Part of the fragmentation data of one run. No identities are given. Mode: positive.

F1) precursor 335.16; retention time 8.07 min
335.1627 = 331
326.0565 = 27
318.0959 = 308
317.0974 = 999
307.2025 = 41
305.2529 = 27
303.9231 = 27
303.1598 = 66
300.1354 = 66
299.0363 = 131
298.2766 = 21
292.0957 = 22
291.1182 = 148
290.1021 = 47
289.1310 = 134
276.7836 = 35
276.1091 = 44
275.1098 = 103
274.0869 = 53
273.0883 = 94
263.1474 = 35
260.9278 = 40
248.1649 = 23
246.0815 = 23
245.1189 = 21
237.1245 = 30
236.0368 = 32
205.2038 = 28

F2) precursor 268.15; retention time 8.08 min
259.0666 = 38
251.1025 = 77
250.1398 = 999
240.0771 = 77
239.1707 = 24
237.9081 = 20
236.1427 = 80
233.0827 = 46
232.0984 = 85
226.0809 = 43
224.1500 = 139
223.0830 = 33
222.1640 = 519
210.2265 = 48
208.1022 = 744
207.2244 = 25
205.9965 = 31
204.9129 = 40
204.0725 = 52
186.0399 = 158
180.0296 = 22
178.9869 = 26
168.1288 = 32

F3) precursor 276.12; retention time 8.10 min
266.7313 = 53
261.0500 = 124
259.0222 = 114
258.0560 = 999
257.1330 = 87
248.1199 = 89
246.1712 = 44
245.1084 = 50
244.1168 = 50
243.0813 = 56
240.1418 = 48
234.0971 = 63
232.0770 = 136
230.9922 = 62
230.1206 = 384
220.0882 = 54
217.0328 = 53
216.0442 = 97
215.1178 = 52
214.0945 = 59
206.1247 = 38
204.1569 = 80
202.1628 = 63
190.1222 = 40
188.0752 = 52
176.0823 = 42
174.0606 = 39
151.0388 = 134

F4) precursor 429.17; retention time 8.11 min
420.3875 = 33
412.7017 = 27
412.1039 = 299
411.2029 = 999
410.2025 = 197
405.8877 = 45
401.1766 = 46
398.1128 = 25
397.2969 = 73
394.1443 = 61
393.0937 = 169
392.2006 = 41
386.2003 = 66
385.1136 = 123
384.2627 = 67
383.0801 = 83
369.1284 = 50
368.1833 = 32
367.2104 = 56
366.1972 = 45
365.2046 = 54
349.0276 = 23
343.9628 = 25
341.3135 = 44
301.1957 = 27
284.2329 = 24
214.0658 = 22
187.0736 = 27

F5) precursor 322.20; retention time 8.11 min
313.2870 = 24
305.0737 = 130
304.1274 = 999
294.1694 = 37
290.0642 = 63
286.0704 = 66
278.0948 = 143
276.9865 = 27
276.1187 = 182
264.2108 = 53
263.0981 = 27
262.2067 = 114
261.1747 = 25
260.2211 = 42
258.1385 = 30
248.2283 = 38
244.0270 = 26
222.1204 = 25
178.1582 = 23
138.1240 = 54

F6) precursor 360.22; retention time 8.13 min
351.4283 = 47
343.1173 = 338
342.2083 = 999
341.2076 = 77
332.1307 = 34
328.0038 = 51
324.9788 = 72
324.1563 = 86
317.2573 = 56
316.1995 = 125
315.1546 = 68
314.2038 = 101
306.3341 = 27
302.3764 = 52
301.1884 = 40
300.2362 = 47
299.1993 = 33
298.1824 = 57
296.1865 = 26
272.1370 = 25
262.2123 = 131
260.2504 = 33
246.2450 = 31
232.0644 = 32
218.1081 = 28
188.1363 = 26
178.1937 = 36
174.1813 = 31

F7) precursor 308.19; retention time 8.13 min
299.0968 = 25
291.2004 = 160
290.1588 = 999
289.2995 = 139
280.0818 = 55
279.0428 = 30
276.0906 = 75
275.0614 = 28
273.2267 = 34
272.0378 = 107
266.1865 = 28
264.1181 = 95
263.1509 = 59
262.1415 = 160
261.1398 = 25
250.2441 = 31
249.2227 = 27
248.1334 = 129
246.1892 = 60
244.9732 = 32
244.1220 = 61
234.1046 = 45
222.1410 = 39
220.1039 = 22
192.1710 = 25
168.1881 = 26
166.1851 = 28
164.0439 = 34

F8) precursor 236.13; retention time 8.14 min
221.1157 = 51
219.0210 = 90
218.0378 = 999
208.0839 = 161
207.2076 = 24
206.0924 = 38
203.8439 = 42
194.1995 = 56
193.1483 = 20
192.0932 = 58
191.1045 = 44
190.0663 = 470
180.0597 = 81
176.0486 = 54
173.9916 = 58
163.1463 = 29
162.1316 = 48
150.0906 = 56
148.0959 = 22

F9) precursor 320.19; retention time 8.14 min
311.0316 = 61
303.0981 = 152
302.1479 = 999
292.0460 = 85
290.2214 = 21
289.3463 = 30
288.2781 = 48
285.0370 = 43
284.3003 = 115
276.1707 = 223
275.1288 = 51
274.0874 = 217
260.1425 = 71
258.0686 = 85
257.1575 = 22
256.2007 = 40
248.2133 = 27
247.2314 = 23
246.2560 = 60
242.2345 = 26
234.1733 = 25
232.1468 = 31
230.1860 = 53
222.0124 = 22
220.1066 = 31
216.1100 = 28
203.1040 = 36
190.0986 = 21

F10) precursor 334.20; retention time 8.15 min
325.0261 = 70
317.0375 = 260
316.1509 = 999
315.1568 = 27
306.1815 = 62
302.1367 = 56
299.0914 = 41
298.1925 = 95
291.1355 = 25
290.1621 = 210
289.0372 = 43
288.1739 = 203
276.1142 = 37
275.1401 = 34
274.1792 = 107
273.1343 = 30
272.1991 = 63
270.2977 = 35
260.1801 = 254
254.1675 = 29
246.1531 = 29
244.1849 = 35
236.1393 = 48
220.2180 = 29
218.1656 = 29
216.1291 = 46
205.0290 = 60
190.1553 = 32

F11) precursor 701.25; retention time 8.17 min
691.9222 = 74
684.2458 = 92
683.6532 = 299
683.0156 = 999
680.0250 = 29
670.1923 = 30
669.3599 = 39
668.6510 = 45
666.0876 = 117
665.1785 = 134
664.5610 = 96
658.0625 = 25
657.1387 = 112
656.1512 = 39
655.0662 = 36
650.8736 = 27
647.2300 = 49
639.0458 = 88
625.3806 = 47
621.2236 = 45
613.3117 = 36
604.1345 = 25
603.4413 = 28
568.3212 = 41
535.2098 = 25
493.0165 = 39
430.3637 = 28
415.6663 = 26

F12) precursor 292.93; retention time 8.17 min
276.1450 = 97
275.1256 = 999
274.1766 = 943
265.2310 = 88
264.1448 = 195
262.0069 = 43
261.0683 = 75
260.1577 = 62
256.9867 = 46
256.1320 = 62
250.1849 = 120
248.9916 = 108
248.1458 = 174
246.9892 = 166
246.1044 = 177
236.0734 = 62
234.0887 = 51
233.1419 = 91
232.2331 = 66
231.1142 = 59
230.1705 = 43
228.2025 = 48
220.0723 = 61
218.2300 = 53
214.8871 = 41
191.1002 = 43
190.0148 = 86
176.0451 = 39

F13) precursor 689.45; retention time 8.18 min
680.2828 = 65
679.5972 = 110
672.1746 = 474
671.1747 = 999
670.5842 = 93
662.2112 = 47
657.3989 = 63
653.9966 = 121
653.1337 = 237
646.1216 = 67
645.2092 = 213
644.0740 = 67
639.2143 = 39
629.3116 = 55
628.2669 = 97
627.4006 = 144
617.2888 = 37
609.3018 = 46
608.0744 = 55
606.7764 = 54
604.3445 = 40
582.2781 = 57
581.2424 = 86
566.9744 = 36
539.4907 = 37
422.3198 = 38
407.4353 = 40
353.8046 = 38

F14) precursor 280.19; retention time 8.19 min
270.9279 = 42
263.0446 = 80
262.1042 = 999
252.2067 = 96
248.1286 = 83
245.1915 = 29
244.0903 = 43
236.1675 = 134
235.1608 = 41
234.0513 = 171
222.2005 = 33
221.1852 = 25
220.1280 = 60
219.1609 = 23
218.1630 = 37
216.0788 = 27
208.0674 = 51
206.0314 = 36
197.1549 = 35
192.1682 = 37
167.2123 = 21
166.0473 = 38
149.9673 = 20
149.1289 = 22
133.0618 = 38
98.0376 = 60

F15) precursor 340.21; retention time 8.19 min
323.0286 = 140
322.1273 = 999
321.1886 = 25
312.1808 = 33
308.0668 = 52
305.2374 = 30
304.2881 = 103
297.1487 = 21
296.1091 = 87
295.1250 = 41
294.0952 = 74
286.0140 = 30
282.1393 = 32
281.1449 = 21
280.0774 = 62
278.1788 = 41
276.1810 = 24
272.1066 = 46
258.0920 = 27
210.1465 = 21
180.0995 = 75

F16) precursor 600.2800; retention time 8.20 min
591.0352 = 143
584.3851 = 75
583.1625 = 317
582.1859 = 999
581.3617 = 84
568.2012 = 36
565.0807 = 128
564.1080 = 186
563.4413 = 33
557.4152 = 31
556.8566 = 44
556.1628 = 133
555.1441 = 72
553.9799 = 49
547.0185 = 53
543.2731 = 41
541.7161 = 32
541.0874 = 22
540.1617 = 34
538.2215 = 67
536.1757 = 25
526.2278 = 20
520.1931 = 33
511.4027 = 29
483.1544 = 21
399.3952 = 21
302.1895 = 28
273.2361 = 24

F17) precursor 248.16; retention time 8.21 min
239.0923 = 26
231.1072 = 92
230.1147 = 999
229.0609 = 28
220.0395 = 44
213.1209 = 42
206.0576 = 26
204.0206 = 66
202.9390 = 24
202.0809 = 120
198.1074 = 905
192.0075 = 52
190.0367 = 28
188.0443 = 46
185.0958 = 21
179.1377 = 39
178.0340 = 34
174.0621 = 26
160.9983 = 70
159.9818 = 60
148.0800 = 30
96.0308 = 30

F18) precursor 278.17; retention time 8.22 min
260.9734 = 130
260.0688 = 999
250.0806 = 34
246.0657 = 44
242.1605 = 53
236.1309 = 29
234.1027 = 97
233.2189 = 20
232.1106 = 92
220.1513 = 39
219.0034 = 23
218.1847 = 54
216.1301 = 26
204.0579 = 31
178.0609 = 21
152.0120 = 62

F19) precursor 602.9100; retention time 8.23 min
594.1869 = 29
593.4928 = 83
586.1913 = 107
585.1142 = 999
584.1627 = 771
570.6535 = 35
567.1009 = 186
566.0153 = 146
559.2817 = 115
558.2500 = 181
557.0757 = 67
556.0804 = 68
548.9994 = 25
543.2585 = 25
542.2543 = 31
541.2557 = 64
540.1770 = 91
538.9773 = 28
530.4317 = 26
523.3233 = 25
522.0659 = 24
515.0220 = 53
505.1740 = 45
480.3149 = 25
474.2190 = 25
459.9938 = 40
449.0363 = 29
422.1261 = 26

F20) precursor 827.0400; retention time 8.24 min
818.0779 = 60
817.5297 = 84
809.1509 = 999
808.5157 = 848
808.0038 = 474
804.8806 = 66
799.1856 = 57
796.9005 = 182
791.6943 = 74
791.0392 = 246
790.2658 = 360
783.0873 = 63
782.2795 = 407
781.1312 = 179
775.6494 = 104
765.3181 = 190
764.1057 = 255
751.4769 = 65
744.3195 = 76
728.7007 = 72
728.0009 = 66
718.2429 = 62
709.2665 = 88
697.4697 = 81
595.2999 = 64
580.4578 = 69
578.4432 = 104
489.8160 = 57

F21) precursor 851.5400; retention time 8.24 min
842.3418 = 109
834.4687 = 43
833.9407 = 163
833.1043 = 999
829.3265 = 38
828.7815 = 107
821.5339 = 45
819.9206 = 38
815.9446 = 67
815.0307 = 217
807.3962 = 112
797.9740 = 67
797.3507 = 90
789.9569 = 42
789.1461 = 70
771.2663 = 36
769.2900 = 59
766.5012 = 34
757.4274 = 47
719.2518 = 79
656.8661 = 51
654.9495 = 62
587.2108 = 37
568.1334 = 102
523.2914 = 56
494.0676 = 37
402.3032 = 54
395.0543 = 58

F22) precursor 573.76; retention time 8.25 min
564.7672 = 64
564.2481 = 80
557.1787 = 97
556.1120 = 999
555.1445 = 990
546.5062 = 42
543.2630 = 33
541.2269 = 55
538.9160 = 67
538.1008 = 191
537.0941 = 183
533.2492 = 30
530.2662 = 163
529.2365 = 205
528.1763 = 88
512.1935 = 38
511.1352 = 88
510.1466 = 34
498.1993 = 30
493.0253 = 49
485.0891 = 39
483.1617 = 61
476.1983 = 38
475.2890 = 44
471.4587 = 29
469.2816 = 27
441.1464 = 29
360.9187 = 28

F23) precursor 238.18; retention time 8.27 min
221.1758 = 25
220.0526 = 272
192.2035 = 29
178.0786 = 999

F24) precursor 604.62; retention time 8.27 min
595.8406 = 34
588.1682 = 42
587.1213 = 781
586.5485 = 257
586.0116 = 999
582.6189 = 65
573.3481 = 48
572.0527 = 46
568.9749 = 271
568.2157 = 136
561.1899 = 165
560.1942 = 141
559.1938 = 61
558.3076 = 43
550.9182 = 66
549.8619 = 42
544.3229 = 35
543.2891 = 88
542.1073 = 102
541.1189 = 33
532.2527 = 34
525.2346 = 72
524.2490 = 49
523.1007 = 60
506.0898 = 48
488.1617 = 38
478.9761 = 43
470.3767 = 38

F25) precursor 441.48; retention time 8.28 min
432.6756 = 32
431.9939 = 63
425.0828 = 76
424.1693 = 800
423.1037 = 999
414.1728 = 43
413.2446 = 30
410.2658 = 29
409.1186 = 62
406.1383 = 106
405.0982 = 207
400.1204 = 30
398.1269 = 146
397.1574 = 145
396.1944 = 119
395.0901 = 85
382.1845 = 49
381.3023 = 49
380.2998 = 62
379.2092 = 73
378.2484 = 31
377.1209 = 33
367.1530 = 29
362.3447 = 40
361.0922 = 37
360.2168 = 29
352.0920 = 30
316.0351 = 27

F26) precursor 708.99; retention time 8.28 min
699.6036 = 48
694.5136 = 45
692.8308 = 64
691.9589 = 185
691.1119 = 999
690.0754 = 735
687.2164 = 45
686.0502 = 47
682.9610 = 39
680.1650 = 37
677.8585 = 96
674.1769 = 88
673.3117 = 88
672.7899 = 84
672.1758 = 130
665.2792 = 183
664.4343 = 220
663.5446 = 37
655.0759 = 80
646.3917 = 42
645.5483 = 44
636.1702 = 38
627.0828 = 43
611.1954 = 36
596.2857 = 36
571.1081 = 37
565.3436 = 43
310.1052 = 49

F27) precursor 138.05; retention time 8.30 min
121.0262 = 156
119.8330 = 542
109.8735 = 384
96.9403 = 130
95.9237 = 999
95.0232 = 92
92.9836 = 46
81.9649 = 89
68.8855 = 121

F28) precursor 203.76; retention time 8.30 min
195.0681 = 84
191.9806 = 42
189.0107 = 54
188.1490 = 45
187.1186 = 137
186.0057 = 999
185.1213 = 441
181.0367 = 40
176.0996 = 256
175.0622 = 295
172.0848 = 65
167.8740 = 276
163.0478 = 57
161.9832 = 185
160.9482 = 170
160.0382 = 125
158.9349 = 128
158.1030 = 56
157.0132 = 58
155.1277 = 44
150.9664 = 35
148.0407 = 95
145.0165 = 50
144.1415 = 70
143.0376 = 68
137.9904 = 122
133.1419 = 63
126.0459 = 628

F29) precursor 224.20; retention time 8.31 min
207.0234 = 113
206.0492 = 999
205.2192 = 21
201.0555 = 33
196.0507 = 190
192.1497 = 31
189.1519 = 22
187.9815 = 67
187.0788 = 36
182.9222 = 44
182.0896 = 105
180.0810 = 39
178.0966 = 138
168.0755 = 55
165.0263 = 62
164.0659 = 139
153.8926 = 130
147.1333 = 21
144.1176 = 32
138.0444 = 37
135.0500 = 27
127.9761 = 72
126.0979 = 154
123.9863 = 100
109.9491 = 24
95.9802 = 22
94.9705 = 65
93.0801 = 22

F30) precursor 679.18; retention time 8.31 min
670.3511 = 60
669.5591 = 45
662.8466 = 48
662.2526 = 82
661.1273 = 999
660.2485 = 757
651.4503 = 49
646.6203 = 57
643.0519 = 271
642.1602 = 95
635.1097 = 231
633.8219 = 91
633.1701 = 115
625.2434 = 88
624.2283 = 96
620.0016 = 44
618.0161 = 75
617.4008 = 64
616.2160 = 88
615.3393 = 70
599.1966 = 42
590.3032 = 79
585.1871 = 38
552.0510 = 67
520.0182 = 43
479.2096 = 38
399.1906 = 44
349.8415 = 42

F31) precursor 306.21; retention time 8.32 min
291.2742 = 24
289.1343 = 199
288.1371 = 926
287.1904 = 114
278.1091 = 31
274.1235 = 55
270.1372 = 82
263.1425 = 48
262.1642 = 999
261.1116 = 60
260.1339 = 130
247.1368 = 48
246.1611 = 71
244.1855 = 148
242.1455 = 34
234.2301 = 31
228.0508 = 29
220.1590 = 92
218.1362 = 27
214.1456 = 27
206.1928 = 28
204.0959 = 24
199.2176 = 35
190.0310 = 25
185.1004 = 31
178.1332 = 36
173.1303 = 24
161.0964 = 47

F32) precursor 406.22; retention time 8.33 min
390.1714 = 22
389.0700 = 294
388.1288 = 999
378.0606 = 68
376.0267 = 34
373.9854 = 48
371.0562 = 83
370.1405 = 115
363.1572 = 45
362.1809 = 222
361.1620 = 57
360.1656 = 210
348.2653 = 23
347.0202 = 23
346.1089 = 67
345.0944 = 33
344.1365 = 97
341.9615 = 31
334.2028 = 24
333.0017 = 22
332.1983 = 34
321.1664 = 24
319.0725 = 57
317.1367 = 37
302.2095 = 28
285.2023 = 35
272.2119 = 23
267.0207 = 27

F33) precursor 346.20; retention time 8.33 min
329.1086 = 248
328.1641 = 999
327.3339 = 81
318.2502 = 47
314.1620 = 55
310.9867 = 76
310.1093 = 101
303.1986 = 31
302.1434 = 146
301.0744 = 81
300.1794 = 159
288.1982 = 31
286.1655 = 77
284.2459 = 71
283.0245 = 29
282.0861 = 46
274.0924 = 49
272.0706 = 58
266.1519 = 26
258.0581 = 38
256.0712 = 31
249.1870 = 31
248.2232 = 204
214.1872 = 34
205.0828 = 33
202.1103 = 33
174.1593 = 24
160.0017 = 26

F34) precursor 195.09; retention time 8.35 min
180.1992 = 27
179.2193 = 37
177.9870 = 66
176.9809 = 423
176.1072 = 46
167.0777 = 115
165.1368 = 21
164.0972 = 34
163.0250 = 25
153.8783 = 39
153.0380 = 88
152.0510 = 30
151.0365 = 95
150.0835 = 48
149.0139 = 97
137.9798 = 999
135.9217 = 35
133.0949 = 52
131.1041 = 26
124.9775 = 30
110.9033 = 24
110.0077 = 24
88.9003 = 57

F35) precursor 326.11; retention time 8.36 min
316.8676 = 25
309.0698 = 114
308.0594 = 516
307.1372 = 82
298.1649 = 33
294.1454 = 44
290.1164 = 47
284.0307 = 76
282.1316 = 65
281.0555 = 43
280.1204 = 85
270.0331 = 999
269.1682 = 129
268.1085 = 43
266.0575 = 39
264.1561 = 31
258.1161 = 23
250.1379 = 57
208.0670 = 82

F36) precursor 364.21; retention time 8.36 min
364.2072 = 88
355.4137 = 46
347.0891 = 312
346.1609 = 999
345.1870 = 150
342.0514 = 22
336.1329 = 39
333.1932 = 38
332.2049 = 380
328.9193 = 31
328.1664 = 94
320.1844 = 116
319.1364 = 71
318.1697 = 158
317.1665 = 31
305.2562 = 39
304.1700 = 61
303.2045 = 83
302.1978 = 87
301.2446 = 33
300.1383 = 41
291.0650 = 25
290.2206 = 36
289.2202 = 24
276.2949 = 38
274.2294 = 25
260.1729 = 27
234.1445 = 25

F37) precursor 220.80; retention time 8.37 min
211.9011 = 29
206.0989 = 23
204.0326 = 55
203.0020 = 999
202.0652 = 420
193.1649 = 89
192.1780 = 104
191.1100 = 34
190.1656 = 62
189.2050 = 35
185.0722 = 39
180.0994 = 23
179.0667 = 72
178.0653 = 84
177.0559 = 190
176.0195 = 80
174.9959 = 75
174.1385 = 94
165.0468 = 43
163.9363 = 38
163.0132 = 33
162.0681 = 47
161.0737 = 36
150.0440 = 36
147.0439 = 30
135.0380 = 43
134.0377 = 40
114.0061 = 29

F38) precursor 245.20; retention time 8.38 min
228.1387 = 375
226.9789 = 265
217.1819 = 36
210.1682 = 107
203.1282 = 32
202.0370 = 22
201.1297 = 32
199.1738 = 31
186.0239 = 464
168.0236 = 119
131.9584 = 26
113.9560 = 999

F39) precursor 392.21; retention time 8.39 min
383.0430 = 42
375.2052 = 150
374.1143 = 825
373.1889 = 22
364.1141 = 23
360.2122 = 52
357.2007 = 35
356.2184 = 89
349.2792 = 23
348.3179 = 269
347.1516 = 112
346.2784 = 999
338.2854 = 25
334.1382 = 48
332.2007 = 60
331.0718 = 24
330.2254 = 110
320.1492 = 21
312.2041 = 26
306.1015 = 21
302.0864 = 27
286.1589 = 23

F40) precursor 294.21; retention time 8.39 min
284.9977 = 25
277.1805 = 85
276.1360 = 999
266.2256 = 41
264.2274 = 21
262.0454 = 33
259.0925 = 38
258.1295 = 78
250.1727 = 74
249.1769 = 26
248.1043 = 103
236.2381 = 24
234.1429 = 127
232.1350 = 34
230.1282 = 27
222.1959 = 22
180.0690 = 28

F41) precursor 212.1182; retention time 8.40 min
195.0759 = 999
194.0385 = 179
166.0715 = 31
152.1021 = 108
118.9163 = 887
93.9383 = 850

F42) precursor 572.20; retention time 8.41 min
563.1953 = 27
555.1339 = 259
554.2516 = 999
553.3096 = 217
543.3712 = 28
540.1572 = 37
539.3724 = 44
537.0438 = 105
536.1805 = 158
535.2836 = 45
531.8578 = 21
529.2158 = 49
528.2452 = 86
527.2965 = 88
526.0854 = 68
518.1232 = 39
512.2898 = 34
511.4221 = 41
510.1335 = 37
509.3887 = 50
508.2508 = 35
503.1385 = 24
493.3328 = 22
482.8441 = 23
474.1917 = 39
422.0097 = 25

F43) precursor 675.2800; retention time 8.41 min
665.5035 = 61
658.2295 = 226
657.1909 = 999
656.3618 = 209
655.7816 = 61
653.0325 = 30
648.7709 = 43
647.2299 = 40
643.9730 = 31
643.1782 = 49
640.1901 = 69
639.1459 = 150
638.3990 = 76
634.7869 = 33
632.2094 = 54
631.2086 = 166
630.5515 = 45
628.5268 = 39
621.5097 = 39
620.2593 = 56
615.2129 = 55
614.2665 = 62
613.0572 = 91
610.8456 = 30
595.3213 = 69
552.1371 = 29
551.3033 = 86
514.0432 = 36

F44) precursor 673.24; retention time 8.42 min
663.8296 = 47
656.3161 = 156
655.1367 = 999
654.2402 = 415
641.6638 = 36
637.8680 = 47
637.1149 = 217
636.0483 = 104
630.1659 = 63
629.3083 = 192
628.3475 = 59
627.8318 = 58
627.2178 = 69
616.8104 = 52
611.1490 = 108
610.4432 = 41
595.1824 = 35
593.3459 = 27
574.2324 = 40
569.2226 = 38
567.5007 = 58
557.2034 = 32
554.9733 = 41
554.3349 = 49
532.3099 = 28
489.0965 = 28
469.7982 = 40
455.3196 = 51

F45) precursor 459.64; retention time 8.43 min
450.4487 = 54
443.1383 = 85
442.1521 = 791
441.0517 = 999
432.2541 = 30
428.1859 = 72
427.1242 = 40
425.1006 = 51
424.1326 = 164
423.1292 = 110
416.2267 = 138
415.2411 = 187
414.1366 = 99
413.2711 = 125
405.0193 = 41
402.3063 = 28
400.1474 = 51
399.1811 = 71
398.1328 = 73
397.2288 = 63
395.0143 = 31
387.1639 = 26
380.1115 = 31
377.1119 = 26
372.2572 = 39
368.0264 = 32
339.0741 = 26
331.2991 = 36

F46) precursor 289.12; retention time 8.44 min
272.1256 = 50
271.1013 = 999
270.2244 = 129
261.0949 = 29
258.0684 = 36
253.0587 = 176
245.0602 = 79
244.0686 = 27
243.0810 = 65
242.0352 = 24
229.1146 = 35
203.0764 = 21

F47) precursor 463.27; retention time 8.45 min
454.8462 = 144
454.2379 = 776
453.7125 = 37
446.0501 = 353
445.0785 = 999
444.0847 = 62
435.2518 = 28
432.3374 = 133
431.1843 = 42
428.1638 = 47
427.1537 = 178
420.1778 = 47
419.1891 = 113
418.1546 = 63
417.2095 = 49
412.7226 = 37
409.3737 = 25
403.9028 = 21
402.2148 = 28
401.1307 = 47
390.2054 = 20
363.0001 = 40
362.2366 = 179
303.8374 = 29

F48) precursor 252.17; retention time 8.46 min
235.1418 = 80
234.0802 = 803
224.0887 = 24
208.0701 = 20
206.1212 = 44
194.0884 = 999
192.0265 = 28
178.0812 = 26
166.0806 = 277
137.9810 = 68

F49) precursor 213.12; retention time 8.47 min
196.0368 = 999
195.0685 = 876
194.2428 = 141
185.0851 = 209
184.2122 = 28
181.1307 = 58
177.9871 = 21
177.0596 = 108
171.1512 = 74
168.8945 = 27
168.0016 = 24
166.9866 = 48
166.0839 = 23
153.9597 = 20
153.0770 = 79
151.9753 = 68
119.9088 = 570
118.9438 = 716
94.9319 = 432
93.9384 = 778

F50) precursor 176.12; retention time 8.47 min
161.0305 = 999
158.0567 = 792
149.0768 = 94
148.0215 = 480
145.0003 = 110
144.0243 = 62
139.9357 = 132
134.8661 = 93
133.9827 = 215
133.0737 = 90
131.1454 = 104
129.9303 = 129
104.9029 = 60
85.8875 = 47

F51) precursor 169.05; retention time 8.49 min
153.9097 = 343
152.0146 = 63
150.9749 = 332
140.9001 = 999
136.9499 = 54
133.0476 = 26
127.0471 = 75
126.0609 = 129
123.0254 = 128
110.9445 = 89
108.8641 = 447
94.9139 = 21

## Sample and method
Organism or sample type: Ircinia campana
MS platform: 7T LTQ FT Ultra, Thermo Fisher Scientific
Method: reverse phase LC, positive ESI, FT-ICR
Treatment: inhalant reef water
Setting: near-shore hard bottom reef
Material: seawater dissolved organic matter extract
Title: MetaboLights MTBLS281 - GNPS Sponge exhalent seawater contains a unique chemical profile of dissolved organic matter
